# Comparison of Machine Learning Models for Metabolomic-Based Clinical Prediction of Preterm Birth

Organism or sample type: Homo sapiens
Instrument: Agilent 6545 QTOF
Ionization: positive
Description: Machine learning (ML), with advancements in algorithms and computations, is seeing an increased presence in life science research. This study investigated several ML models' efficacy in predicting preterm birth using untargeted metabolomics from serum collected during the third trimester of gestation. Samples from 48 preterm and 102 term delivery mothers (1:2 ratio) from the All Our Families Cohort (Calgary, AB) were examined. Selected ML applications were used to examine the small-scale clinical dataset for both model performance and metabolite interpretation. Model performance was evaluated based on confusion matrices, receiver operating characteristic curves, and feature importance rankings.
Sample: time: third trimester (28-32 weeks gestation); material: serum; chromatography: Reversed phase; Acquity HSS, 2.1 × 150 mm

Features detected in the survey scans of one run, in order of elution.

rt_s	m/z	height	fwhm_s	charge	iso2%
138	113.059	6.9e2	6	-	-
139	214.076	6.2e2	7	-	-
139	247.128	5.9e2	6	-	-
141	122.964	9.0e2	117	-	-
141	203.088	3.4e3	7	1	-
142	156.063	2.9e3	6	-	-
142	155.068	9.4e2	7	-	-
143	132.003	3.7e3	166	-	-
143	152.069	1.7e3	9	-	-
143	164.920	6.2e2	46	-	-
143	228.969	5.3e2	27	-	-
144	127.038	8.0e2	5	-	-
144	169.047	2.1e3	12	-	-
144	149.020	1.8e3	6	-	-
145	104.008	6.2e2	124	-	-
146	242.099	1.0e3	8	-	-
146	239.138	7.0e2	7	-	-
146	194.117	5.6e2	9	-	-
147	142.938	5.2e2	38	-	-
147	229.104	5.1e2	13	-	-
147	111.091	3.0e3	5	-	-
147	102.091	6.7e2	5	-	-
148	139.095	1.5e3	6	-	-
148	136.075	5.5e2	6	-	-
149	202.143	2.2e3	7	1	-
149	275.109	1.6e3	8	-	-
149	141.052	6.4e2	6	-	-
149	188.127	5.2e2	9	-	-
149	223.082	9.4e2	6	-	-
149	163.034	2.9e3	6	-	-
149	203.023	6.5e2	5	-	-
150	209.092	2.5e3	6	1	-
150	195.082	1.5e3	14	-	-
150	216.123	9.7e2	6	-	-
151	187.094	2.2e3	6	-	-
151	215.052	2.0e3	11	-	-
152	260.148	9.6e2	10	-	-
153	282.119	9.0e2	6	-	-
153	172.096	5.1e2	9	-	-
153	93.070	8.4e2	7	-	-
153	105.070	7.4e2	5	-	-
153	247.105	5.3e2	10	-	-
154	323.156	3.4e3	5	1	-
154	149.059	2.5e3	7	-	-
154	225.123	1.8e3	10	-	-
154	250.038	6.5e2	6	-	-
154	118.065	5.7e2	6	-	-
155	107.049	3.1e3	7	-	-
155	91.054	1.8e3	6	-	-
155	131.048	3.5e3	7	-	-
155	243.083	2.4e3	7	1	-
155	210.049	1.3e3	6	-	-
155	102.046	8.5e2	5	-	-
155	188.068	2.2e3	6	-	-
155	310.127	1.0e3	17	-	-
155	283.164	6.1e2	8	-	-
156	77.038	1.4e3	7	-	-
156	167.068	1.3e3	13	-	-
156	306.149	9.0e2	19	-	-
156	98.059	6.5e2	6	-	-
157	328.138	3.2e3	16	-	-
157	175.107	1.5e3	6	-	-
157	87.080	1.4e3	5	-	-
157	189.043	2.8e3	5	-	-
157	92.536	1.5e3	6	-	-
158	118.046	1.3e3	6	-	-
158	216.083	7.8e2	8	-	-
158	187.057	1.5e3	9	-	-
158	193.045	6.1e2	7	-	-
159	113.059	7.5e2	6	-	-
160	211.057	7.5e2	12	-	-
160	90.028	6.0e2	4	-	-
161	155.068	9.2e2	5	-	-
161	329.141	6.2e2	14	-	-
161	228.089	6.0e2	26	-	-
161	159.065	5.2e2	7	-	-
162	173.080	1.5e3	9	-	-
162	191.067	5.9e2	6	-	-
162	204.123	2.0e3	5	-	-
162	90.091	1.4e3	7	-	-
162	240.101	8.7e2	9	-	-
163	159.120	9.0e2	5	-	-
163	114.091	8.1e2	7	-	-
164	285.177	5.3e2	5	-	-
165	231.083	9.5e2	10	-	-
165	192.062	3.6e3	6	1	-
166	180.101	5.9e2	5	-	-
166	274.127	1.6e3	8	-	-
166	169.083	1.1e3	10	-	-
166	181.094	5.9e2	15	-	-
167	215.088	1.9e3	6	-	-
167	187.094	9.2e2	5	-	-
167	186.073	1.3e3	5	-	-
167	139.075	1.8e3	5	-	-
167	165.052	5.7e2	12	-	-
167	179.067	5.2e2	4	-	-
168	125.060	1.1e3	3	-	-
168	146.041	6.0e2	6	-	-
168	326.242	5.1e2	4	-	-
168	166.048	5.4e2	5	-	-
